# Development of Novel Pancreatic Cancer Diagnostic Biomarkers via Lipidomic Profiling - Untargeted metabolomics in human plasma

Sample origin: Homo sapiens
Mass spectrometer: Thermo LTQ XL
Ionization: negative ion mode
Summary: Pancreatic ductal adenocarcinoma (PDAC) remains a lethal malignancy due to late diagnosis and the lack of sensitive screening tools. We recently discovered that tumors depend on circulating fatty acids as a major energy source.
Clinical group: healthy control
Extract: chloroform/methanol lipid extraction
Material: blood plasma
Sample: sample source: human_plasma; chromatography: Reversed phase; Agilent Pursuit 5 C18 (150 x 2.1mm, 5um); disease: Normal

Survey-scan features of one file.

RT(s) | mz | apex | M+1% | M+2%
8 | 157.0 | 4.7e4 | - | -
10 | 91.0 | 9.8e5 | - | -
10 | 187.1 | 7.3e4 | - | -
20 | 91.0 | 5.4e5 | - | -
28 | 157.0 | 5.4e4 | - | -
32 | 91.0 | 1.3e6 | - | -
40 | 91.0 | 1.5e6 | - | -
51 | 91.0 | 1.2e6 | - | -
51 | 187.1 | 6.6e4 | - | -
58 | 91.0 | 1.8e6 | - | -
58 | 89.0 | 8.7e4 | - | -
64 | 160.8 | 7.6e5 | - | -
64 | 162.8 | 7.2e5 | - | -
66 | 150.9 | 1.7e6 | - | -
66 | 152.9 | 1.6e6 | - | -
66 | 94.9 | 1.6e6 | - | -
66 | 268.8 | 1.2e6 | - | -
66 | 210.8 | 1.0e6 | - | -
66 | 270.8 | 7.7e5 | - | -
66 | 266.8 | 7.4e5 | - | -
66 | 208.8 | 7.3e5 | - | -
66 | 154.9 | 5.2e5 | - | -
66 | 212.8 | 4.5e5 | - | -
66 | 81.0 | 2.6e5 | - | -
66 | 92.9 | 1.4e6 | - | -
66 | 96.9 | 3.0e5 | - | -
67 | 215.0 | 3.4e6 | - | -
67 | 217.0 | 1.0e6 | - | -
67 | 167.0 | 2.8e5 | - | -
68 | 278.8 | 3.5e5 | - | -
68 | 91.0 | 1.0e6 | - | -
68 | 218.9 | 4.4e5 | - | -
68 | 220.9 | 3.8e5 | - | -
71 | 103.0 | 2.2e6 | - | -
72 | 179.1 | 1.6e6 | - | -
72 | 225.1 | 1.5e6 | - | -
72 | 105.0 | 7.2e5 | - | -
72 | 228.9 | 4.8e5 | - | -
72 | 230.9 | 3.0e5 | - | -
72 | 170.9 | 5.3e5 | - | -
72 | 209.1 | 5.2e5 | - | -
74 | 306.9 | 2.5e5 | - | -
75 | 238.9 | 5.7e5 | - | -
75 | 181.0 | 6.3e5 | - | -
75 | 249.0 | 4.8e5 | - | -
76 | 113.0 | 3.1e6 | - | -
77 | 157.0 | 3.5e5 | - | -
78 | 268.9 | 3.7e5 | - | -
78 | 147.0 | 3.5e5 | - | -
79 | 89.0 | 3.9e5 | - | -
81 | 167.0 | 8.0e5 | - | -
81 | 150.9 | 4.9e5 | - | -
81 | 152.9 | 4.7e5 | - | -
81 | 210.8 | 3.0e5 | - | -
81 | 270.8 | 2.2e5 | - | -
81 | 266.8 | 2.2e5 | - | -
83 | 367.2 | 3.0e6 | 21 | -
84 | 129.1 | 5.3e5 | - | -
86 | 199.8 | 3.0e5 | - | -
89 | 369.2 | 1.4e6 | 21 | -
89 | 160.8 | 8.3e5 | - | -
89 | 162.8 | 7.8e5 | - | -
89 | 164.8 | 2.5e5 | - | -
92 | 197.8 | 6.7e5 | - | -
93 | 195.8 | 4.8e5 | - | -
97 | 278.2 | 2.3e5 | - | -
98 | 242.2 | 5.4e5 | - | -
105 | 410.2 | 4.0e6 | 22 | -
105 | 412.2 | 1.3e6 | - | -
106 | 91.0 | 9.3e5 | - | -
108 | 374.2 | 4.7e5 | - | -
109 | 420.2 | 3.7e6 | 23 | -
109 | 413.2 | 2.7e5 | - | -
110 | 239.1 | 5.7e5 | - | -
114 | 229.1 | 2.2e5 | - | -
114 | 164.9 | 1.6e5 | - | -
114 | 164.9 | 2.1e5 | - | -
117 | 154.9 | 1.4e5 | - | -
117 | 344.0 | 1.3e5 | - | -
126 | 293.2 | 1.9e6 | 17 | -
126 | 331.1 | 2.3e5 | - | -
127 | 329.2 | 7.4e5 | 17 | -
127 | 191.1 | 4.2e5 | - | -
127 | 351.1 | 2.0e5 | - | -
127 | 239.1 | 1.6e5 | - | -
133 | 164.9 | 1.8e5 | - | -
145 | 91.0 | 6.2e5 | - | -
145 | 255.8 | 2.1e5 | - | -
145 | 219.8 | 1.6e5 | - | -
145 | 257.8 | 1.9e5 | - | -
146 | 221.8 | 9.9e4 | - | -
152 | 267.1 | 3.5e5 | - | -
154 | 89.0 | 8.3e4 | - | -
157 | 233.0 | 6.3e4 | - | -
162 | 233.1 | 1.8e5 | - | -
164 | 91.0 | 1.5e6 | - | -
164 | 265.1 | 3.6e5 | - | -
164 | 105.0 | 1.9e5 | - | -
164 | 213.0 | 1.7e5 | - | -
164 | 141.0 | 1.2e5 | - | -
164 | 238.9 | 1.1e5 | - | -
164 | 242.9 | 9.9e4 | - | -
164 | 297.2 | 9.9e4 | - | -
164 | 233.1 | 2.9e5 | - | -
167 | 169.0 | 5.8e4 | - | -
172 | 215.2 | 9.6e4 | - | -
176 | 113.0 | 1.3e6 | - | -
176 | 91.0 | 1.2e6 | - | -
176 | 175.0 | 2.9e5 | - | -
176 | 181.0 | 2.1e5 | - | -
176 | 170.9 | 1.6e5 | - | -
176 | 249.0 | 1.0e5 | - | -
176 | 201.1 | 9.3e4 | - | -
176 | 187.1 | 9.0e4 | - | -
179 | 239.1 | 3.9e5 | - | -
179 | 311.2 | 2.9e5 | - | -
179 | 321.2 | 1.1e5 | - | -
189 | 391.3 | 5.3e6 | 25 | 3
189 | 459.3 | 2.5e5 | - | -
189 | 454.3 | 2.1e5 | - | -
190 | 427.3 | 1.6e6 | 26 | -
190 | 429.3 | 5.2e5 | 23 | -
190 | 449.3 | 2.2e5 | - | -
193 | 243.2 | 9.8e4 | - | -
194 | 94.9 | 5.3e4 | - | -
196 | 325.2 | 3.1e5 | - | -
196 | 241.2 | 1.1e5 | - | -
196 | 243.1 | 1.1e5 | - | -
196 | 250.1 | 8.0e5 | 15 | -
196 | 293.2 | 2.9e5 | - | -
200 | 105.0 | 7.9e4 | - | -
200 | 238.9 | 5.4e4 | - | -
201 | 229.2 | 1.3e5 | - | -
203 | 243.2 | 1.2e5 | - | -
204 | 323.2 | 3.3e5 | - | -
204 | 313.1 | 2.8e5 | - | -
204 | 315.1 | 1.0e5 | - | -
204 | 277.2 | 9.6e4 | - | -
207 | 339.2 | 5.3e5 | 20 | -
207 | 91.0 | 4.9e5 | - | -
207 | 297.2 | 2.2e5 | - | -
207 | 181.0 | 1.7e5 | - | -
207 | 249.0 | 9.8e4 | - | -
207 | 170.9 | 7.3e4 | - | -
211 | 243.2 | 2.0e5 | - | -
211 | 321.2 | 5.4e4 | - | -
211 | 269.2 | 5.1e4 | - | -
214 | 449.3 | 1.3e5 | - | -
214 | 257.2 | 2.1e5 | - | -
215 | 512.3 | 2.7e5 | - | -
215 | 586.3 | 1.9e5 | - | -
217 | 498.3 | 1.1e5 | - | -
217 | 562.3 | 7.8e4 | - | -
218 | 249.0 | 6.2e4 | - | -
218 | 159.1 | 5.3e4 | - | -
218 | 283.2 | 5.2e4 | - | -
221 | 321.2 | 6.3e4 | - | -
223 | 378.2 | 9.6e4 | - | -
224 | 473.3 | 1.4e6 | 29 | -
224 | 538.3 | 2.9e5 | 27 | -
224 | 269.2 | 7.5e4 | - | -
228 | 249.1 | 2.3e5 | - | -
228 | 187.1 | 9.8e4 | - | -
230 | 612.3 | 1.5e5 | - | -
231 | 524.3 | 2.8e5 | - | -
231 | 285.2 | 2.6e5 | - | -
231 | 588.3 | 2.2e5 | - | -
231 | 271.2 | 2.1e5 | - | -
231 | 215.2 | 7.3e4 | - | -
232 | 500.3 | 2.0e5 | - | -
233 | 295.2 | 9.9e4 | - | -
234 | 564.3 | 1.4e6 | 28 | 5
234 | 476.3 | 6.5e5 | 24 | -
234 | 554.3 | 1.2e5 | - | -
236 | 311.3 | 6.6e4 | - | -
239 | 379.2 | 2.0e5 | - | -
239 | 369.2 | 1.0e5 | - | -
243 | 566.3 | 8.5e4 | - | -
243 | 325.3 | 6.4e4 | - | -
246 | 540.3 | 3.0e6 | 27 | 5
247 | 452.3 | 2.6e5 | 19 | -
248 | 530.3 | 1.6e5 | 27 | 29
251 | 313.3 | 2.4e5 | - | -
251 | 297.2 | 2.1e5 | - | -
251 | 145.1 | 6.3e4 | - | -
251 | 566.3 | 8.8e5 | 31 | -
251 | 478.3 | 2.1e5 | - | -
252 | 173.1 | 1.7e5 | - | -
252 | 201.1 | 8.8e4 | - | -
253 | 229.2 | 1.1e5 | - | -
253 | 301.2 | 3.8e5 | - | -
253 | 327.3 | 3.0e5 | - | -
253 | 325.3 | 1.1e5 | - | -
253 | 339.3 | 9.7e4 | - | -
253 | 311.3 | 8.8e4 | - | -
254 | 271.2 | 1.1e6 | 17 | -
255 | 277.2 | 1.2e5 | - | -
256 | 314.3 | 5.8e4 | - | -
258 | 524.3 | 1.0e5 | - | -
259 | 201.1 | 7.4e4 | - | -
260 | 187.1 | 8.1e4 | - | -
260 | 215.2 | 5.8e4 | - | -
261 | 554.3 | 7.7e4 | - | -
262 | 103.0 | 8.5e4 | - | -
263 | 465.3 | 1.2e5 | - | -
263 | 249.0 | 7.0e4 | - | -
264 | 735.6 | 7.3e4 | - | -
265 | 363.2 | 8.0e5 | 24 | -
265 | 365.2 | 2.6e5 | - | -
265 | 395.2 | 1.1e5 | - | -
265 | 327.2 | 1.3e6 | 24 | -
267 | 659.5 | 1.6e5 | - | -
268 | 303.2 | 3.2e5 | - | -
270 | 349.3 | 1.3e6 | 19 | -
270 | 351.3 | 4.4e5 | - | -
270 | 181.0 | 1.3e5 | - | -
271 | 113.0 | 6.4e5 | - | -
271 | 359.3 | 4.4e5 | - | -
272 | 279.2 | 1.3e6 | 21 | -
272 | 341.3 | 5.4e5 | 25 | -
272 | 313.3 | 5.2e5 | - | -
272 | 327.3 | 5.1e5 | - | -
272 | 299.3 | 4.5e5 | - | -
272 | 315.2 | 2.3e5 | - | -
272 | 325.3 | 1.9e5 | - | -
272 | 445.3 | 1.8e5 | - | -
272 | 367.3 | 1.3e5 | - | -
272 | 339.3 | 1.3e5 | - | -
274 | 480.3 | 2.4e5 | - | -
274 | 329.2 | 1.9e5 | - | -
274 | 257.2 | 8.8e4 | - | -
274 | 271.2 | 8.1e4 | - | -
275 | 568.4 | 1.1e6 | 29 | -
276 | 187.1 | 8.2e4 | - | -
276 | 173.1 | 1.4e5 | - | -
276 | 201.1 | 8.1e4 | - | -
276 | 250.1 | 6.8e4 | - | -
277 | 229.2 | 9.6e4 | - | -
278 | 465.3 | 1.3e6 | 28 | -
278 | 243.2 | 8.2e4 | - | -
279 | 493.4 | 8.8e4 | - | -
279 | 215.2 | 7.3e4 | - | -
281 | 329.2 | 7.4e4 | - | -
283 | 299.3 | 3.4e5 | 19 | -
283 | 479.3 | 1.2e5 | - | -
283 | 103.0 | 6.6e4 | - | -
285 | 363.3 | 1.3e5 | - | -
286 | 355.3 | 4.3e5 | - | -
286 | 441.4 | 1.5e5 | - | -
287 | 327.3 | 5.2e5 | - | -
287 | 255.2 | 4.3e5 | - | -
287 | 313.3 | 2.4e5 | - | -
287 | 339.3 | 1.3e5 | - | -
287 | 325.3 | 1.3e5 | - | -
287 | 297.2 | 1.1e5 | - | -
287 | 162.8 | 9.7e4 | - | -
287 | 160.8 | 9.2e4 | - | -
291 | 281.2 | 2.4e6 | 19 | -
291 | 327.3 | 4.8e5 | - | -
291 | 331.3 | 1.8e5 | - | -
291 | 409.4 | 1.6e5 | - | -
292 | 355.3 | 4.9e5 | - | -
292 | 369.3 | 4.2e5 | - | -
292 | 383.3 | 2.6e5 | - | -
292 | 493.3 | 2.5e5 | - | -
292 | 353.3 | 1.6e5 | - | -
292 | 395.3 | 1.2e5 | - | -
292 | 113.0 | 9.3e5 | - | -
292 | 341.3 | 5.7e5 | 21 | -
292 | 425.4 | 1.7e5 | - | -
292 | 381.3 | 1.5e5 | - | -
292 | 367.3 | 1.4e5 | - | -
293 | 397.4 | 2.7e5 | - | -
293 | 181.0 | 2.2e5 | - | -
293 | 317.2 | 1.9e5 | - | -
293 | 297.2 | 1.7e5 | - | -
293 | 249.0 | 1.6e5 | - | -
294 | 393.3 | 1.9e5 | - | -
294 | 334.3 | 1.8e5 | - | -
296 | 187.1 | 7.8e4 | - | -
296 | 271.2 | 6.9e4 | - | -
296 | 257.2 | 7.6e4 | - | -
297 | 173.1 | 9.9e4 | - | -
297 | 229.2 | 8.1e4 | - | -
297 | 187.1 | 6.9e4 | - | -
297 | 201.1 | 6.3e4 | - | -
300 | 379.3 | 5.4e5 | 21 | -
300 | 377.3 | 1.7e6 | 22 | -
300 | 387.3 | 2.5e5 | - | -
300 | 404.3 | 2.0e5 | - | -
301 | 564.3 | 3.2e5 | 33 | -
302 | 346.2 | 3.3e5 | - | -
302 | 103.0 | 9.6e4 | - | -
306 | 215.1 | 5.5e4 | - | -
307 | 250.1 | 4.8e4 | - | -
308 | 187.1 | 6.7e4 | - | -
308 | 447.4 | 6.6e4 | - | -
310 | 201.1 | 6.0e4 | - | -
310 | 215.2 | 4.8e4 | - | -
311 | 243.2 | 6.3e4 | - | -
316 | 405.3 | 4.2e4 | - | -
316 | 419.3 | 4.9e4 | - | -
318 | 165.0 | 4.9e4 | - | -
319 | 319.2 | 9.3e4 | - | -
320 | 283.3 | 2.5e5 | - | -
320 | 367.3 | 5.4e4 | - | -
321 | 369.3 | 2.0e5 | 36 | -
321 | 397.4 | 1.6e5 | - | -
321 | 411.4 | 1.4e5 | - | -
321 | 341.3 | 1.0e5 | - | -
321 | 139.0 | 8.7e4 | - | -
321 | 313.3 | 7.6e4 | - | -
321 | 425.4 | 7.3e4 | - | -
321 | 381.3 | 6.9e4 | - | -
321 | 395.4 | 5.4e4 | - | -
321 | 409.4 | 5.1e4 | - | -
322 | 372.3 | 3.5e5 | 20 | -
322 | 374.3 | 1.1e5 | - | -
322 | 353.3 | 6.8e4 | - | -
324 | 271.2 | 8.9e4 | - | -
324 | 285.2 | 8.6e4 | - | -
324 | 243.2 | 8.7e4 | - | -
324 | 103.0 | 6.2e4 | - | -
325 | 229.2 | 9.5e4 | - | -
325 | 173.1 | 1.3e5 | - | -
326 | 187.1 | 8.2e4 | - | -
329 | 257.2 | 8.8e4 | - | -
329 | 299.3 | 7.9e4 | - | -
330 | 243.2 | 9.0e4 | - | -
330 | 215.1 | 7.0e4 | - | -
330 | 201.1 | 6.3e4 | - | -
331 | 187.1 | 1.1e5 | - | -
331 | 405.3 | 8.0e4 | - | -
331 | 419.3 | 7.2e4 | - | -
331 | 433.3 | 6.5e4 | - | -
331 | 447.4 | 6.5e4 | - | -
331 | 165.0 | 5.6e4 | - | -
336 | 885.5 | 9.4e4 | 51 | -
345 | 425.4 | 3.6e4 | - | -
347 | 271.2 | 4.8e4 | - | -
348 | 355.3 | 5.1e4 | - | -
351 | 145.1 | 3.1e4 | - | -
357 | 103.0 | 4.1e4 | - | -
358 | 181.0 | 5.4e4 | - | -
358 | 249.0 | 3.4e4 | - | -
362 | 341.3 | 3.7e4 | - | -
362 | 257.2 | 7.2e4 | - | -
362 | 271.2 | 5.9e4 | - | -
362 | 293.2 | 4.3e4 | - | -
362 | 327.3 | 4.2e4 | - | -
364 | 719.5 | 9.8e4 | - | -
364 | 243.2 | 7.6e4 | - | -
364 | 313.3 | 5.2e4 | - | -
364 | 425.4 | 4.5e4 | - | -
366 | 173.1 | 1.1e5 | - | -
366 | 643.6 | 7.6e4 | - | -
366 | 285.2 | 6.3e4 | - | -
366 | 369.3 | 3.8e4 | - | -
366 | 355.3 | 3.4e4 | - | -
370 | 745.5 | 1.2e5 | 41 | -
373 | 173.1 | 1.2e5 | - | -
374 | 201.1 | 8.7e4 | - | -
374 | 187.1 | 8.5e4 | - | -
377 | 181.0 | 3.4e4 | - | -
379 | 355.3 | 2.9e4 | - | -
381 | 215.2 | 6.0e4 | - | -
384 | 169.0 | 2.9e4 | - | -
385 | 173.1 | 1.3e5 | - | -
385 | 733.5 | 3.8e4 | - | -
385 | 215.2 | 6.1e4 | - | -
385 | 159.1 | 5.2e4 | - | -
385 | 131.1 | 2.8e4 | - | -
387 | 145.1 | 5.0e4 | - | -
389 | 383.4 | 2.7e4 | - | -
393 | 824.5 | 8.0e4 | 46 | -
396 | 138.0 | 3.5e4 | - | -
399 | 826.6 | 3.7e4 | 49 | -
399 | 800.5 | 2.3e4 | - | -
404 | 737.5 | 1.2e4 | - | -
405 | 747.6 | 2.6e5 | 45 | 11
408 | 115.8 | 1.2e4 | - | -
410 | 850.6 | 7.2e4 | 52 | -
414 | 773.6 | 1.6e4 | - | -
414 | 425.4 | 1.4e4 | - | -
415 | 313.3 | 1.3e4 | - | -
415 | 187.1 | 2.8e4 | - | -
418 | 582.5 | 1.9e4 | - | -
419 | 826.6 | 9.8e4 | 49 | -
420 | 250.1 | 1.3e5 | 15 | -
423 | 91.0 | 2.7e4 | - | -
427 | 802.6 | 1.4e5 | 49 | 13
427 | 155.0 | 8.6e3 | - | -
436 | 187.1 | 3.5e4 | - | -
436 | 201.1 | 3.2e4 | - | -
436 | 828.6 | 4.4e4 | 48 | -
436 | 215.2 | 2.6e4 | - | -
436 | 138.0 | 2.2e4 | - | -
438 | 229.2 | 3.2e4 | - | -
444 | 722.5 | 9.8e4 | 50 | -
444 | 285.2 | 3.0e4 | - | -
